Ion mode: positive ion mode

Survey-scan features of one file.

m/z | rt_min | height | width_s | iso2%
110.019 | 7.81 | 2.7e1 | 35 | -
111.983 | 7.81 | 2.1e1 | 7 | -
156.968 | 7.81 | 1.4e1 | 8 | -
114.973 | 7.81 | 1.2e1 | 9 | -
110.521 | 7.81 | 5.1e0 | 7 | -
111.520 | 7.82 | 1.2e1 | 8 | -
144.983 | 7.83 | 2.0e0 | 2 | -
165.991 | 7.84 | 6.1e0 | 4 | -
125.983 | 7.84 | 4.1e0 | 5 | -
115.967 | 7.85 | 2.3e1 | 15 | -
171.995 | 7.85 | 1.5e1 | 7 | -
112.957 | 7.85 | 1.2e1 | 6 | -
138.990 | 7.85 | 6.1e0 | 3 | -
113.014 | 7.86 | 1.0e1 | 4 | -
182.195 | 7.86 | 4.1e0 | 5 | -
639.243 | 7.87 | 3.5e1 | 5 | -
100.510 | 7.87 | 2.1e1 | 25 | -
100.013 | 7.87 | 6.1e0 | 3 | -
156.989 | 7.88 | 8.1e0 | 5 | -
101.071 | 7.88 | 5.1e0 | 4 | -
195.910 | 7.88 | 3.0e0 | 3 | -
551.504 | 7.88 | 2.0e0 | 4 | -
531.300 | 7.89 | 3.0e1 | 4 | -
257.226 | 7.89 | 1.9e1 | 3 | -
236.950 | 7.89 | 9.1e0 | 4 | -
102.011 | 7.89 | 4.1e0 | 7 | -
172.000 | 7.90 | 1.3e1 | 4 | -
551.313 | 7.90 | 1.1e1 | 4 | -
505.289 | 7.90 | 9.5e0 | 7 | -
185.985 | 7.90 | 3.0e0 | 2 | -
128.035 | 7.90 | 2.0e0 | 5 | -
299.246 | 7.91 | 1.2e1 | 4 | -
548.323 | 7.91 | 5.1e0 | 4 | -
531.295 | 7.92 | 2.9e1 | 3 | -
130.006 | 7.92 | 7.1e0 | 5 | -
102.091 | 7.92 | 7.1e0 | 4 | -
112.517 | 7.92 | 6.1e0 | 4 | -
185.985 | 7.92 | 3.0e0 | 2 | -
637.235 | 7.92 | 1.3e1 | 3 | -
125.981 | 7.92 | 4.1e0 | 4 | -
